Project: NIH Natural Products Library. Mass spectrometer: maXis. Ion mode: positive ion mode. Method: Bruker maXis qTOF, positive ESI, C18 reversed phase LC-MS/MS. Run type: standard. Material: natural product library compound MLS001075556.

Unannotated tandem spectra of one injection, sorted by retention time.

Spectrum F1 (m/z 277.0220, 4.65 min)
strong (>30%): 137.059 146.068 176.046 177.052 187.074 188.079 203.067 204.076 205.087
medium (5-30%): 105.071 108.061 115.058 116.064 123.035 129.066 129.095 138.055 146.046 148.054 148.076 159.077 162.071 163.045 175.073 178.054 190.063 206.084 231.128

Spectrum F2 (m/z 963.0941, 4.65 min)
strong (>30%): 501.176 502.180
medium (5-30%): 255.115 259.806 276.994 299.970 343.011 364.415 396.862 409.361 454.137 456.945 456.979 463.178 463.231 484.465 485.205 486.207 496.323 503.176 504.119 512.168 564.150 620.472 652.718 677.142 755.134 858.005

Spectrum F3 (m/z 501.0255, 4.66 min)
strong (>30%): 145.090 148.052 178.028 190.109 226.947 296.892 341.229 362.147 366.005 406.912 408.138 463.223 498.207 499.292
medium (5-30%): 139.065 272.028 496.653

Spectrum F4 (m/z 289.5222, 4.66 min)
strong (>30%): 133.052 133.986 141.046 146.058 147.060 162.053 164.058 177.023 178.024 186.051 195.064 199.121 204.068 205.015 206.076 208.026 216.086 221.052 223.030 233.074 241.071 252.047 260.093 266.853 269.103 273.080 276.058 277.047

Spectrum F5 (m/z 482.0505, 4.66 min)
strong (>30%): 211.082 213.098 346.140 463.218 479.266
medium (5-30%): 110.061 131.033 160.009 168.035 173.086 189.102 191.115 221.070 237.072 254.096 260.095 261.287 269.102 286.087 301.236 345.125 345.219 349.384 355.160 421.204 464.215 468.135 479.236

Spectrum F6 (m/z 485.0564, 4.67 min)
strong (>30%): 211.083
medium (5-30%): 148.073 150.069 160.003 168.041 176.137 189.102 191.120 203.071 212.091 213.099 232.102 233.072 251.085 254.100 269.104 270.105 286.089 287.102 305.085 347.148 354.135 355.658 370.049 371.804 482.191 482.688 482.719

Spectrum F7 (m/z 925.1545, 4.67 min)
strong (>30%): 463.222
medium (5-30%): 189.100 464.224 922.006
weak (<5%): 191.120 355.163 407.158 435.229 465.225 923.013

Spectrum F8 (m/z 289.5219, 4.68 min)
strong (>30%): 114.033 130.080 133.039 142.045 146.061 162.091 165.059 178.017 189.105 192.032 196.025 201.058 205.019 207.080 209.055 218.065 224.099 227.067 228.055 232.098 233.063 234.084 242.075 242.127 251.081 254.074 260.098 269.094

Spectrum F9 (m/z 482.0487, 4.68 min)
strong (>30%): 189.101 211.084 355.148
medium (5-30%): 146.057 148.072 160.005 160.075 190.038 204.038 213.100 231.108 245.078 251.092 254.100 255.109 260.090 269.099 330.785 345.130 346.145 354.138 355.650 361.121 422.209 435.113 454.553 463.220 473.177

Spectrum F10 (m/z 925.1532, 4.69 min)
strong (>30%): 463.223 464.225
medium (5-30%): 465.228 922.007
weak (<5%): 189.102 191.118 231.113 355.167 407.162 421.213 789.992 923.012

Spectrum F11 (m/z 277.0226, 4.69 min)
strong (>30%): 177.054 187.074 203.069 204.077 205.086
medium (5-30%): 121.064 123.046 124.992 130.037 131.083 133.062 137.061 144.059 146.015 146.068 147.045 149.056 159.085 160.084 161.061 162.068 173.089 176.048 176.949 188.079 206.089 215.069 218.118

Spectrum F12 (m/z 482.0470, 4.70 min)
strong (>30%): 211.083 463.220
medium (5-30%): 136.040 168.050 178.019 181.990 188.084 190.107 192.118 213.103 218.090 222.051 223.090 230.206 237.078 251.089 254.096 260.087 269.103 272.084 273.070 324.822 345.132 346.141 354.136 355.150 355.652 413.981

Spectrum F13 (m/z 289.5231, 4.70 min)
strong (>30%): 115.053 133.046 133.064 146.062 148.013 148.077 148.115 152.008 160.136 163.057 186.023 189.055 189.100 204.033 205.073 207.057 211.074 212.064 221.080 232.095 233.105 233.126 238.094 240.069 245.076 246.052 246.092 260.097

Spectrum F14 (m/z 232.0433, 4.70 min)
strong (>30%): 132.046 146.061 174.083 189.101 203.070 204.072
medium (5-30%): 98.098 115.056 117.069 120.053 120.082 120.886 129.054 130.067 134.057 141.072 147.069 148.076 149.059 158.062 158.092 159.022 160.079 161.059 163.073 177.060 215.107 217.085

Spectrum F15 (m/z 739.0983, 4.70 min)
strong (>30%): 191.114 463.222 485.200
medium (5-30%): 146.061 173.078 176.190 189.100 190.097 211.080 231.116 232.122 277.180 330.720 355.164 356.162 406.062 407.170 421.199 421.226 435.220 464.226 482.199 520.204 547.168 558.065 586.896 612.098 729.358

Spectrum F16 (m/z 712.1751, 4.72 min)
strong (>30%): 485.203 486.211
medium (5-30%): 102.106 211.088 213.083 251.182 260.092 335.956 385.084 453.285 475.796 478.121 482.698 609.142 699.342
weak (<5%): 194.937 212.088 250.180 280.104 354.143 368.037 428.889 431.172 475.193 487.201 552.961 625.938 695.836

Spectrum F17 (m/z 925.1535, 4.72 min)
strong (>30%): 922.007
medium (5-30%): 161.031 247.928 320.923 342.923 455.935 463.227 463.311 464.222 485.205 486.205 565.961 677.970 678.949 678.979 769.979 789.984 923.016
weak (<5%): 204.972 317.935 327.985 363.899 440.015 462.245 543.941 629.573 918.585 923.129

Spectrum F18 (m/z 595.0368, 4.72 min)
strong (>30%): 135.047 232.074 234.089 246.092 264.101 265.104
medium (5-30%): 102.060 103.051 105.953 128.048 130.065 135.011 221.076 229.805 233.077 234.051 237.078 245.908 247.092 249.072 250.184 260.099 276.101 341.218 366.200 368.030 494.120 502.191

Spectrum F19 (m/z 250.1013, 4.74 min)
strong (>30%): 105.029 117.960 125.013 133.032 140.008 155.985 156.903 158.017 183.996 190.936 192.077 198.933 203.939 204.095 206.943 216.013
medium (5-30%): 237.179

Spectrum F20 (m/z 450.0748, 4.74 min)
strong (>30%): 160.086 271.157
medium (5-30%): 105.039 109.977 114.101 118.062 119.063 125.895 130.085 132.047 132.842 133.030 133.077 134.071 135.047 151.817 161.089 162.093 162.195 186.105 197.130 228.145 272.159 318.169 351.194 407.085 408.080 448.097

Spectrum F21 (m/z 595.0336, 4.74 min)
strong (>30%): 232.074 264.103 265.103
medium (5-30%): 96.907 102.026 130.071 135.043 171.891 203.064 211.115 231.068 233.081 241.113 246.089 249.079 250.085 251.975 262.860 266.099 276.094 349.068 365.135 366.131 408.070 449.163 466.125 479.027 589.865

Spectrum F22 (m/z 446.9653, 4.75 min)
strong (>30%): 160.086
medium (5-30%): 98.898 105.127 107.050 119.066 132.056 133.030 133.067 134.030 143.072 144.061 158.072 161.090 172.081 186.108 204.021 206.053 228.169 229.066 248.951 256.052 258.016 271.107 271.155 272.156 281.989 330.039 403.124

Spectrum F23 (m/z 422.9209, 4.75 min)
strong (>30%): 190.030
medium (5-30%): 133.027 145.119 162.050 180.891 218.025 241.017 250.184 260.044 268.022 271.162 273.053 276.931 277.137 286.118 290.040 296.169 308.045 337.084 349.094 362.852 396.058 405.016 413.064 421.229
weak (<5%): 195.802

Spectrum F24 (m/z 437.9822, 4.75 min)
strong (>30%): 225.053 254.042 268.955 283.060
medium (5-30%): 98.062 189.107 191.115 193.962 197.063 217.102 218.105 227.064 235.026 239.068 253.043 265.055 266.059 274.130 284.063 289.169 294.060 295.047 297.040 355.173 364.116 373.083 392.111 410.107

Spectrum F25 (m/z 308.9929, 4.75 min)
strong (>30%): 183.054 252.051 253.057 267.078
medium (5-30%): 102.017 105.912 113.058 118.055 139.058 139.112 140.003 141.051 150.989 155.064 156.067 168.068 169.069 175.145 178.924 184.058 211.940 213.752 228.118 254.052 255.036 266.984 268.075 297.109

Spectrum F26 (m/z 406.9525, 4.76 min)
strong (>30%): 111.046 133.028 134.033 184.210 214.267 232.094 243.079 246.061 250.181 256.051 256.092 257.046 257.068 258.052 258.861 272.032 292.036 298.098 298.968 303.164 323.231 330.025 330.051 334.022 348.035 351.001 369.051 393.042

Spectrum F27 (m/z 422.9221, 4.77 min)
strong (>30%): 133.026 147.027 162.208 189.008 190.031 212.065 256.053 266.150 287.824 338.156 351.049
medium (5-30%): 117.093 118.883 162.035 176.893 189.970 190.233 249.913 256.086 257.959 281.090 311.081 325.001 339.038 341.222 345.071

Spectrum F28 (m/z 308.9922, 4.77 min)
strong (>30%): 183.054 252.053 267.075
medium (5-30%): 103.906 120.149 127.014 127.153 139.862 140.040 141.058 148.969 155.057 160.040 168.067 169.075 182.044 184.057 185.067 196.064 196.786 219.007 226.058 229.066 247.049 250.089 253.057 254.059 268.081

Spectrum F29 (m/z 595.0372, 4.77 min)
strong (>30%): 232.077 264.101
medium (5-30%): 94.994 106.037 115.914 118.876 133.030 135.047 136.052 174.227 179.121 194.970 220.077 221.073 231.065 233.084 245.219 246.095 247.096 248.105 249.079 262.080 265.104 265.133 279.052 363.660 364.070 443.054

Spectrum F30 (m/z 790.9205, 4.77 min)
strong (>30%): 407.075 408.077 409.072
medium (5-30%): 410.075
weak (<5%): 133.037 163.121 170.979 174.800 198.042 229.136 238.905 256.051 262.950 278.843 346.796 388.431 406.070 406.974 407.850 425.036 425.085 427.082 428.947 431.077 437.793 522.827 523.983 567.209
